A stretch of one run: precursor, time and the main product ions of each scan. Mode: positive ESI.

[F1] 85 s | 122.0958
77.038:69 78.042:16 78.983:7 79.053:69 80.058:8 95.048:18 99.946:11 103.053:100 104.036:7 105.046:16 105.070:95 106.073:13 120.056:5 120.080:12

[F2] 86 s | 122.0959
77.037:39 78.983:10 79.054:49 90.945:9 95.053:5 96.042:6 99.950:7 103.034:6 103.055:65 104.058:14 105.045:9 105.069:100 106.073:5 117.959:8

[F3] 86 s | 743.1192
105.069:19 122.095:23 133.047:3 191.080:3 266.115:3 372.161:4 395.978:3 412.240:5 514.154:4 539.688:4 558.013:4 622.028:100 623.042:11 741.362:3

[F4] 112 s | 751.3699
155.072:10 226.154:16 243.074:9 293.094:9 300.944:9 301.193:24 317.012:10 343.195:9 354.173:9 380.147:9 423.199:9 451.185:10 708.950:10 751.378:100

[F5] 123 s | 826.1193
188.070:46 189.073:5 205.096:18 539.989:3 621.964:3 622.030:100 623.031:15

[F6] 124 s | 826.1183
146.060:3 188.071:45 189.074:4 205.098:17 622.030:100 623.031:26

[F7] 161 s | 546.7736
84.081:13 86.094:5 129.102:12 159.092:14 183.149:15 188.071:100 189.074:13 205.096:40 211.145:11 318.186:5 319.184:4 415.235:17 446.223:4 529.258:8

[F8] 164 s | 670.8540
136.075:26 173.128:57 201.124:100 217.134:16 245.126:19 255.170:12 270.119:17 300.191:88 301.191:20 439.728:14 521.261:19 521.762:14 634.333:79 635.333:26

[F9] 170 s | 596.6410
136.072:21 173.126:100 201.122:79 217.129:24 235.157:17 244.129:49 245.127:30 263.139:26 300.191:21 401.241:14 496.857:11 541.273:43 541.768:26 594.368:14

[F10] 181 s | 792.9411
84.044:19 86.095:25 101.072:16 110.077:15 136.076:24 211.142:19 226.118:18 230.109:29 462.183:19 662.403:26 690.312:15 736.389:15 736.901:21 792.935:100

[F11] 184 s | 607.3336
86.095:6 136.074:13 185.162:7 213.086:11 213.159:11 230.113:100 231.118:10 245.129:5 252.131:5 337.225:21 365.217:21 473.276:5 581.344:6 594.326:6

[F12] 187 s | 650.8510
133.061:6 173.127:9 183.148:5 201.122:27 213.085:15 230.113:100 231.117:13 245.126:5 300.191:21 337.222:20 365.219:23 463.256:6 594.322:16 609.344:11

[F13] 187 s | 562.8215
171.149:87 199.104:54 227.104:94 229.117:34 242.155:33 245.124:34 292.159:47 314.191:36 326.167:41 341.197:34 344.183:100 345.187:33 455.271:34 472.287:50

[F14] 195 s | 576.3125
86.095:12 120.080:7 147.076:22 167.081:8 173.128:25 201.124:14 212.104:12 217.133:8 244.130:100 245.131:23 281.122:12 299.136:15 300.191:26 337.225:10

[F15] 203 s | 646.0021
136.075:19 137.081:6 181.068:6 181.097:15 197.126:9 226.117:11 293.138:8 310.212:8 333.063:100 334.067:9 335.065:6 365.181:6 471.224:6 644.010:7

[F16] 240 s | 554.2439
86.094:4 138.096:4 247.094:6 253.203:5 254.065:5 291.925:4 314.864:4 340.256:4 345.092:5 396.254:4 518.212:4 531.897:4 536.235:29 554.243:100

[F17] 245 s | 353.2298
77.003:16 84.080:10 112.997:13 118.965:11 191.103:12 194.976:11 226.828:10 231.880:19 247.968:13 265.940:13 294.243:11 309.983:13 325.081:10 353.227:100

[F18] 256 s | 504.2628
133.065:8 135.005:7 164.928:6 185.125:6 253.172:7 317.973:6 345.108:8 387.235:7 406.222:7 424.252:6 445.932:7 486.250:10 487.252:9 504.263:100

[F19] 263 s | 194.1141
85.944:7 90.901:6 91.057:8 94.979:4 107.048:69 130.072:7 135.044:100 142.942:9 160.920:6 186.042:9 186.908:14 190.931:6 194.116:6

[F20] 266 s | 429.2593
80.948:8 133.971:8 158.967:7 192.052:10 207.057:9 245.105:10 268.953:9 286.079:9 309.064:7 332.910:10 351.056:7 368.122:7 427.257:7 429.265:100

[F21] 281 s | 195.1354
91.050:9 92.899:6 98.063:8 107.049:66 135.043:100 135.092:5 136.102:12 139.089:8 140.950:8 167.139:4 167.926:8

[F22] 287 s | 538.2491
80.947:15 135.006:8 140.067:13 196.057:8 211.076:8 306.860:8 330.919:7 419.108:7 437.783:8 472.855:8 502.225:12 503.177:9 520.240:36 538.253:100

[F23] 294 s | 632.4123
245.154:5 337.254:5 355.263:100 356.267:25 373.273:25 374.276:6 428.266:3 431.276:16 432.279:4 447.241:16 448.246:4 465.252:26 466.254:7 483.267:8

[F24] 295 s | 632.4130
245.150:3 355.263:100 356.266:26 373.274:21 374.278:4 428.771:4 431.277:20 432.282:6 437.271:4 447.242:22 448.244:4 465.254:28 466.252:5 483.266:11

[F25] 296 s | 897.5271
80.948:8 355.260:5 431.284:14 453.257:16 454.268:9 454.950:3 489.234:100 490.239:29 491.232:36 492.230:9 493.242:4 856.545:4 861.538:7 862.541:4

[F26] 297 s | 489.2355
80.947:52 82.943:14 213.164:17 355.263:17 429.232:22 431.277:60 432.278:17 433.232:15 447.240:71 453.261:66 456.247:15 465.259:100 466.253:19 483.260:14

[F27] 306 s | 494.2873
99.988:7 132.986:6 148.988:6 230.959:6 260.000:8 300.861:6 340.264:7 380.854:6 392.801:9 412.964:8 447.297:7 448.255:6 465.253:13 494.281:100

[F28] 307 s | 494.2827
163.001:10 164.928:6 288.927:11 310.946:6 332.874:7 335.227:8 356.897:8 366.924:7 372.083:11 394.940:7 429.221:6 454.250:6 479.262:12 494.282:100

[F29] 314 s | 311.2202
76.928:60 80.945:60 84.081:58 87.947:100 95.067:60 123.044:54 123.080:77 157.092:74 176.898:68 193.044:51 244.914:35 251.087:74 260.877:74 284.154:52

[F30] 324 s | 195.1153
107.049:55 118.916:3 120.080:5 122.084:14 135.043:100 136.050:4 141.138:6 150.941:5 160.993:5 167.060:6 170.915:8 178.905:4

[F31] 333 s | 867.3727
422.209:3 437.197:6 453.166:100 454.170:25 455.167:12 518.793:3

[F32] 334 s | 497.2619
84.062:21 90.976:13 98.969:15 119.089:13 124.989:17 142.999:12 185.017:14 247.069:12 264.067:15 437.193:100 438.198:25 438.252:14 439.199:20 494.276:14

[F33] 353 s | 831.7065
86.095:14 110.079:13 184.072:100 272.183:9 320.866:13 355.126:12 372.172:10 407.056:9 431.097:11 437.276:17 495.231:9 605.841:9 622.793:11 664.176:9

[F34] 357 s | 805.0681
415.282:100 416.285:22 433.293:16 434.296:4

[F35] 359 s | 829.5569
184.074:18 357.278:3 415.280:9 435.241:5 437.196:16 437.264:100 438.198:4 438.265:30 829.558:5

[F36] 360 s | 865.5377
80.947:28 82.945:6 150.989:5 254.156:6 437.266:29 438.263:7 439.264:5 473.238:100 474.241:18 475.239:49 475.408:4 476.237:10 520.256:4 547.236:4

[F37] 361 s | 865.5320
80.947:23 82.944:11 333.164:5 337.266:5 414.993:4 415.279:9 437.265:36 437.323:4 438.269:13 473.242:100 474.240:33 475.238:25 476.242:11 825.534:6

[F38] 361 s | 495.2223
120.985:10 147.121:10 216.170:11 315.033:10 357.271:13 394.176:10 400.217:10 413.342:13 437.259:100 438.266:41 439.269:11 476.189:11 493.225:10 495.223:22

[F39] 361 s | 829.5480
111.044:3 157.022:4 184.072:32 197.128:3 251.129:3 415.287:4 437.194:14 437.262:100 438.202:4 438.265:20 439.268:7 440.956:3 826.548:3 829.552:4

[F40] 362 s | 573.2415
82.945:10 236.938:10 244.970:11 397.264:12 415.285:18 437.263:100 438.272:16 439.266:25 449.250:12 460.550:10 496.234:15 505.253:10 509.228:13 570.309:12

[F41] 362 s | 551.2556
158.967:9 184.018:8 225.907:6 298.960:9 415.285:36 417.296:7 437.262:100 438.273:44 449.261:14 487.261:8 505.244:20 515.309:7 533.151:7 548.228:7

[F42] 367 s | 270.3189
98.103:27 100.075:27 100.117:40 102.130:40 140.978:25 148.088:51 186.117:36 186.222:100 187.228:69 210.875:34 211.871:31 215.022:31 251.088:23 256.178:25

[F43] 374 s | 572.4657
90.976:7 112.087:6 120.079:7 128.955:7 184.889:12 233.105:6 242.943:6 254.898:11 304.909:8 379.036:7 394.951:7 437.269:15 518.890:7 572.470:100

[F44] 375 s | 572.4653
104.108:7 140.070:14 219.001:10 252.894:8 268.145:11 297.880:13 320.962:9 365.169:12 370.803:6 428.806:10 437.270:13 438.205:7 569.313:15 572.464:100

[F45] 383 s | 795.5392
90.978:85 158.964:71 184.070:95 226.949:76 237.076:93 252.880:86 318.207:74 336.930:98 365.233:72 394.885:76 432.135:100 464.196:69 556.263:98 642.573:67

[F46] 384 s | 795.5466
90.975:16 184.073:39 200.953:15 204.088:10 226.951:27 229.802:11 340.896:10 350.830:11 386.862:17 656.942:12 729.017:11 738.520:15 741.078:13 795.551:100

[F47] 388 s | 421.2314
80.944:16 146.981:13 158.962:10 168.974:19 184.967:11 221.061:14 226.953:10 228.150:10 285.110:19 286.119:10 321.154:35 351.183:10 419.180:49 421.236:100

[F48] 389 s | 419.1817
80.949:9 83.058:22 90.976:15 110.100:10 146.980:14 161.132:9 174.011:9 226.956:9 282.001:10 285.109:20 321.145:9 322.154:11 361.233:10 419.182:100

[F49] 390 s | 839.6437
86.095:33 184.072:100 226.953:46 362.941:18 381.858:15 432.859:14 654.613:70 656.602:49 657.592:25 778.610:60 779.615:19 780.593:54 781.594:28 837.670:24

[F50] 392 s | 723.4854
130.047:7 158.970:11 184.072:100 184.888:7 185.074:17 201.959:10 218.919:7 226.952:9 251.887:7 322.883:7 504.872:7 544.511:7 581.531:7 644.762:7

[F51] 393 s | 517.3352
128.951:24 158.962:8 184.893:7 200.952:8 252.877:10 254.899:9 264.269:21 356.807:12 429.313:8 449.161:8 459.321:15 515.227:8 515.303:8 517.333:100

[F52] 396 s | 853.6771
204.086:12 226.957:9 292.301:9 378.916:17 514.899:10 668.587:13 670.615:83 671.611:19 672.633:9 792.589:15 794.606:100 795.601:60 796.611:12 853.685:51

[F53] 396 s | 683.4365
97.102:7 115.088:7 200.947:11 216.919:6 242.936:7 278.301:6 341.205:10 386.782:6 393.151:6 547.359:7 589.015:6 663.397:6 679.403:6 683.431:100

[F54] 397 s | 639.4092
158.964:9 175.034:9 226.955:10 252.264:5 252.882:6 278.290:4 292.245:7 299.158:4 303.082:5 365.231:4 504.788:5 506.356:5 553.307:9 639.410:100

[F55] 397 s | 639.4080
155.040:7 160.964:9 184.072:10 184.888:7 200.950:8 226.870:7 243.880:11 264.266:10 268.864:12 295.112:8 416.957:8 432.993:8 604.428:7 639.409:100

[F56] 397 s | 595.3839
82.942:5 90.979:13 139.941:5 147.100:8 189.041:9 226.948:6 252.880:7 283.263:8 341.230:6 409.356:6 534.784:8 592.438:5 593.425:8 595.380:100

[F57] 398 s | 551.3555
140.079:7 166.927:8 216.927:9 271.151:8 303.150:9 322.147:9 346.236:8 354.138:10 416.041:10 491.296:8 503.322:8 547.845:8 549.382:8 551.356:100

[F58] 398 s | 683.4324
128.952:16 174.954:9 200.951:12 265.142:12 345.243:11 359.033:9 384.148:10 412.976:9 419.245:14 453.290:14 477.224:11 672.427:9 679.928:10 683.429:100

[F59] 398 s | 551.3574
128.955:8 159.114:7 184.078:9 216.920:7 264.264:7 324.816:11 345.237:8 363.252:6 389.246:7 438.267:8 519.849:9 548.527:8 548.606:6 551.353:100

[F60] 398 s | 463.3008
90.979:6 111.043:6 158.967:13 184.893:8 321.142:9 324.266:6 375.148:5 388.273:7 393.310:8 394.222:5 400.788:5 461.294:6 461.450:6 463.300:100

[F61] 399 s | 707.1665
83.059:12 109.093:12 147.076:12 174.949:11 184.074:100 231.059:11 252.878:11 357.091:13 423.233:12 505.247:11 565.559:21 573.101:12 573.242:11 707.171:40

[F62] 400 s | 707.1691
117.093:10 162.955:6 184.073:100 185.065:14 227.958:10 244.839:6 344.228:7 370.897:9 501.090:7 565.544:9 566.511:6 641.392:6 693.135:6 707.165:53

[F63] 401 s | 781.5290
104.110:5 158.964:5 174.953:6 184.074:21 200.948:9 310.928:10 317.899:4 423.151:6 500.305:6 598.555:14 722.545:6 760.733:4 779.415:5 781.526:100

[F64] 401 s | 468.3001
99.116:70 128.947:100 132.100:62 162.905:60 169.156:65 236.972:67 264.931:86 265.963:76 288.025:63 303.194:98 419.115:81 465.300:70 465.470:75 466.167:65

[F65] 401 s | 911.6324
168.965:11 226.949:33 313.201:11 362.934:10 368.899:10 431.926:12 571.167:12 635.628:11 656.595:21 657.368:10 781.601:13 840.664:15 853.721:11 911.633:100

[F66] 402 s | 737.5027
90.978:6 133.088:4 158.965:4 166.061:4 184.074:48 185.076:8 200.951:6 216.931:4 226.951:8 268.817:4 356.800:4 599.160:4 735.462:6 737.503:100

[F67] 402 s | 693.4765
158.969:5 167.150:4 176.966:4 184.076:11 212.095:4 216.930:10 226.948:19 360.365:4 379.072:4 406.931:4 417.231:4 488.418:4 691.864:4 693.475:100

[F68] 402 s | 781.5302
85.100:6 86.098:9 157.082:7 184.075:66 200.952:16 247.007:6 295.161:10 306.912:7 438.773:7 601.509:11 642.103:7 723.539:6 728.059:9 781.533:100

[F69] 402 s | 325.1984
90.975:14 97.098:10 120.984:16 149.107:13 179.061:19 191.031:9 238.076:10 240.085:5 261.893:10 325.199:100

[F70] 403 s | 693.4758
156.985:10 184.888:12 201.950:10 216.922:23 226.949:58 227.955:10 281.033:10 283.250:12 285.814:12 482.803:10 514.419:11 550.526:12 691.454:10 693.481:100

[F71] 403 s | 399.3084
79.051:5 82.063:13 90.979:7 123.062:7 174.980:5 184.073:16 184.887:5 264.270:5 296.294:5 298.272:7 311.292:5 343.222:6 379.309:5 399.310:100

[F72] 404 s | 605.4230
86.093:6 90.976:14 128.953:11 190.925:9 200.951:100 218.918:8 229.134:8 293.303:12 302.854:8 343.228:6 354.984:8 472.314:8 505.109:7 605.427:88

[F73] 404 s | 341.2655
83.086:16 85.101:8 93.069:9 107.084:9 109.098:8 121.098:13 135.114:14 136.117:8 173.112:9 186.127:11 207.065:9 240.278:10 304.307:13 341.264:100

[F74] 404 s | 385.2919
80.945:4 163.150:5 184.072:7 184.894:8 199.102:4 247.054:6 259.192:4 385.289:100

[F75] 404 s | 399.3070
86.098:7 128.954:5 163.110:5 175.028:6 175.112:7 184.077:8 218.196:6 264.263:9 272.169:4 343.097:8 363.292:6 399.307:100

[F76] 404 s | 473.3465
128.952:8 135.006:7 156.981:10 184.881:6 195.006:11 200.954:8 213.052:8 243.215:6 281.173:7 289.090:11 306.242:8 459.162:7 470.477:10 473.340:100

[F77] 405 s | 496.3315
90.975:41 97.097:8 158.962:67 184.119:9 186.898:8 189.130:10 226.950:100 252.877:13 294.856:10 321.242:18 359.154:8 453.260:11 494.370:13 496.330:50

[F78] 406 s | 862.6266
90.977:32 184.074:41 226.956:36 264.270:100 265.274:20 282.273:18 320.854:20 321.866:17 364.897:17 520.516:53 524.829:21 684.621:30 806.624:17 808.625:36

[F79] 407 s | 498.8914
83.062:14 84.063:10 90.976:42 155.136:12 158.964:100 182.895:9 226.952:49 250.881:9 257.114:9 335.222:9 437.208:9 496.330:35 496.828:22 497.326:13

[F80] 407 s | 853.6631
86.096:19 146.979:11 184.073:22 226.951:13 310.925:14 378.917:25 670.614:66 671.618:29 673.626:15 792.579:12 794.599:100 795.608:63 796.602:21 851.656:14

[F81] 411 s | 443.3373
128.951:5 162.993:6 193.995:5 343.933:5 384.372:5 403.121:3 427.316:6 441.326:5 443.336:100

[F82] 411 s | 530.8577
83.061:14 158.964:48 160.967:10 190.914:9 192.938:10 193.016:11 200.952:100 283.262:24 311.287:9 329.208:14 400.890:9 511.030:10 512.085:10 529.272:9

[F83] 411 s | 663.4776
158.961:8 226.951:13 252.269:28 252.875:10 264.268:100 265.267:9 282.278:26 320.165:7 320.863:28 341.210:7 388.857:16 551.318:10 561.342:7 661.497:8

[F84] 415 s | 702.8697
90.975:13 95.082:4 158.964:16 184.073:17 200.949:5 226.952:100 227.951:4 295.044:3 309.206:3 310.924:4 362.855:6 362.927:4 430.842:5

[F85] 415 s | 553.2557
166.977:2 184.888:3 216.948:2 226.948:3 284.818:2 311.291:2 361.181:2 409.379:2 419.185:17 420.179:3 507.336:2 550.629:12 551.628:6 553.256:100

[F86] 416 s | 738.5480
128.952:4 184.070:12 200.947:4 226.952:6 242.941:2 336.922:2 413.271:3 503.294:2 674.498:2 691.521:2 702.955:2 735.439:3 735.532:5 738.550:100

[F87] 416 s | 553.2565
90.975:14 158.955:6 184.887:6 226.946:14 264.266:10 272.925:8 282.279:6 315.112:7 419.188:12 495.145:6 550.629:21 551.344:10 551.628:18 553.258:100

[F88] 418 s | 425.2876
80.947:9 113.093:9 137.010:8 151.026:9 184.074:11 184.887:20 219.101:7 321.154:8 383.299:9 425.287:100

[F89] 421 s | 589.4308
128.952:15 132.105:8 158.967:18 172.974:8 200.953:10 216.916:9 226.952:12 250.180:8 252.878:14 313.285:7 319.902:11 587.441:18 587.547:25 589.429:100

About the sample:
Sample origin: Cutibacterium acnes
MS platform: maXis
This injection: material: bacterial culture; extract: methanol; strain: Propionibacterium acnes HL027PA2; medium: fecal culture medium with bile salts; method: polar C18 reverse phase, positive ESI, maXis Q-ToF; time: 72 h anaerobic incubation
Dataset: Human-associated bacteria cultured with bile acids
